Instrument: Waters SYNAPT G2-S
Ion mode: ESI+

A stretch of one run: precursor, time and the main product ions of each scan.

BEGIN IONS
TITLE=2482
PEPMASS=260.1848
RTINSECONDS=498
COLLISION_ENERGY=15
67.074 18
85.020 51
128.056 20
133.904 14
144.096 18
158.981 16
163.976 15
167.833 15
176.894 14
186.132 26
198.925 48
206.108 28
209.788 24
222.935 14
244.887 33
249.920 15
256.811 100
260.183 37
END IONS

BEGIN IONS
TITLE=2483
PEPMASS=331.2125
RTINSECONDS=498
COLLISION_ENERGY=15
119.064 3
131.893 2
150.048 3
160.943 2
186.857 3
196.865 2
200.142 3
230.887 3
242.767 3
254.864 2
255.858 3
272.835 2
274.189 2
291.109 2
294.023 3
298.781 3
313.060 4
331.213 100
END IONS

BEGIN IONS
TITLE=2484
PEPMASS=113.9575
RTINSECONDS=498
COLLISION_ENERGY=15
109.515 100
END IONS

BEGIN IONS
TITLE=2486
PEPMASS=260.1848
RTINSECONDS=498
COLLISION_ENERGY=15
85.020 35
88.028 20
116.995 14
117.061 13
118.881 36
133.022 32
173.023 39
177.087 22
177.998 22
189.080 29
221.090 14
227.074 16
260.182 100
END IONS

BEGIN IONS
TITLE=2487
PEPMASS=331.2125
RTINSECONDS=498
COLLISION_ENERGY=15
83.969 3
120.875 4
128.867 2
128.938 4
131.867 4
135.076 8
140.911 3
156.889 6
183.943 17
186.856 8
207.880 5
232.855 2
274.887 9
289.203 3
324.745 4
331.213 100
END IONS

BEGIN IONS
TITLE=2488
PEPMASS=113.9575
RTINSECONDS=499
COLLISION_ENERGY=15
59.965 100
END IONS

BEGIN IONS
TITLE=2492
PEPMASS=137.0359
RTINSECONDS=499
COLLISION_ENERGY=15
96.953 37
98.953 28
98.977 35
104.891 63
121.021 100
END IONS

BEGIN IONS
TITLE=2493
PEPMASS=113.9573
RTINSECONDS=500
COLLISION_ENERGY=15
59.609 56
68.658 49
71.769 51
93.394 100
102.266 79
END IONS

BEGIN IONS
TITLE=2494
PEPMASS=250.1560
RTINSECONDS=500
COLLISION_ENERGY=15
71.077 14
74.992 13
99.073 19
135.005 11
141.904 16
150.899 23
151.915 23
189.861 18
191.082 100
193.073 13
195.952 7
210.857 18
213.934 17
217.111 20
222.149 14
241.736 26
END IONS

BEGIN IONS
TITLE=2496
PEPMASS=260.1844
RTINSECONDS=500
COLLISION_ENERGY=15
59.065 27
71.906 40
84.074 31
85.020 88
123.041 63
128.938 44
129.064 25
130.921 40
142.909 72
144.094 100
147.005 35
150.861 22
162.956 68
170.004 53
196.936 31
200.198 23
202.159 44
260.186 100
END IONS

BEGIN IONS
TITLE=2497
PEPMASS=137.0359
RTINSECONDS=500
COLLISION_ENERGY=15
55.927 30
64.431 88
120.075 100
END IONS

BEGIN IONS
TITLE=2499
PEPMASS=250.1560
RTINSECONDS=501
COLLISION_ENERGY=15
99.075 23
106.982 27
119.868 31
128.892 100
136.065 95
151.893 31
151.921 66
161.979 26
174.907 58
179.035 62
190.926 35
191.081 66
191.113 23
193.028 89
231.133 38
250.156 54
END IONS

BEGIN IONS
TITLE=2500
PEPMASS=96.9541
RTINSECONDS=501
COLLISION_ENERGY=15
72.885 100
END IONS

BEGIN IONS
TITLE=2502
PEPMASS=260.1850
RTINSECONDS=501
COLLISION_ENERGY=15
51.016 24
85.022 61
96.956 76
97.897 59
111.989 60
143.010 60
159.808 44
182.054 21
182.828 24
190.232 48
210.952 25
217.227 100
222.273 24
240.010 23
246.198 39
250.755 29
252.058 23
260.182 36
END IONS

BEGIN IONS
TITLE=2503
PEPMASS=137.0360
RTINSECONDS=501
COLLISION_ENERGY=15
53.639 81
67.444 59
92.017 44
96.433 53
107.522 100
109.762 69
123.409 100
END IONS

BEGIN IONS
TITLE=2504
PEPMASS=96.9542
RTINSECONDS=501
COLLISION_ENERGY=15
67.423 100
END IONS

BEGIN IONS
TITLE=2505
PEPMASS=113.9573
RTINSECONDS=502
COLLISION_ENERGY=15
114.096 100
END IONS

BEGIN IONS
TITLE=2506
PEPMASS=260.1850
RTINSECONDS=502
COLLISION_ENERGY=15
57.025 42
93.969 17
130.916 21
132.933 79
133.907 17
134.932 23
146.881 30
149.101 26
151.919 24
171.075 20
200.922 22
202.110 31
213.199 100
222.121 32
231.066 39
235.186 49
243.245 48
260.185 85
END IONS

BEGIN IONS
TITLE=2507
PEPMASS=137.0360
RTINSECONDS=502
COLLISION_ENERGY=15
98.955 31
113.412 31
114.963 100
121.096 31
END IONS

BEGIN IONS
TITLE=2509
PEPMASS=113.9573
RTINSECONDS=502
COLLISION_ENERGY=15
77.030 47
88.140 29
110.849 100
END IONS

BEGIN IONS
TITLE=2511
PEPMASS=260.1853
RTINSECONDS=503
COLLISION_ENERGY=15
85.021 56
115.003 25
134.175 36
137.971 97
139.010 35
144.044 26
153.817 88
159.804 87
174.086 32
185.871 24
189.775 31
213.774 31
215.000 100
215.769 24
232.877 56
239.732 46
244.108 34
252.166 53
END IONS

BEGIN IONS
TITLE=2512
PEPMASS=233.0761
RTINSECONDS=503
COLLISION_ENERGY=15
88.972 22
119.075 53
132.894 47
132.901 75
134.903 43
150.906 19
164.125 30
173.910 26
176.035 30
195.026 39
195.223 26
202.124 100
210.794 48
214.961 68
215.102 34
215.240 22
220.079 83
221.029 77
END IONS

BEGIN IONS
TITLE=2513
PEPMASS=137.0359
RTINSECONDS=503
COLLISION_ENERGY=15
53.589 37
62.697 33
82.186 100
94.100 46
137.039 28
END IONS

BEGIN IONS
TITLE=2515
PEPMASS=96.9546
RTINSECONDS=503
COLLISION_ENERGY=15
70.059 100
80.123 63
93.260 84
END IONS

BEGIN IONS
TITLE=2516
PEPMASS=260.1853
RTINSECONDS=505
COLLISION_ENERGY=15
85.022 100
86.025 18
125.968 18
139.955 15
148.911 56
151.918 19
159.982 18
176.976 27
260.182 33
END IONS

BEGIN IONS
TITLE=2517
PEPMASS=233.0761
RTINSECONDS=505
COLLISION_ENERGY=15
81.939 62
119.080 100
121.870 41
146.952 34
149.898 61
151.051 53
156.011 33
173.057 30
188.063 56
191.141 83
199.773 42
205.242 45
END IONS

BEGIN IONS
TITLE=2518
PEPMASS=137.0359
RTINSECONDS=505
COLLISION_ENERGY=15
60.187 100
96.955 68
116.967 22
END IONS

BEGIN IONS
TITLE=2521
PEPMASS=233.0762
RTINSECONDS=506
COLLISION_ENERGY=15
50.031 68
58.934 35
66.061 64
82.875 98
88.112 100
88.126 48
105.963 40
119.080 38
129.903 37
136.045 48
144.144 45
150.907 74
160.963 92
163.053 68
188.141 47
191.135 44
217.878 45
233.078 33
END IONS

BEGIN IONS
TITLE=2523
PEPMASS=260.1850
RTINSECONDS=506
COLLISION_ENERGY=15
85.021 100
104.998 51
131.917 26
133.903 15
133.931 29
144.096 23
145.059 31
151.916 74
157.014 15
157.866 64
179.989 29
192.879 45
199.211 18
200.968 21
215.835 25
222.095 24
260.182 21
END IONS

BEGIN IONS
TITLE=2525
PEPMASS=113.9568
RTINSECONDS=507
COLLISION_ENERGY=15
77.032 13
79.738 100
95.008 14
END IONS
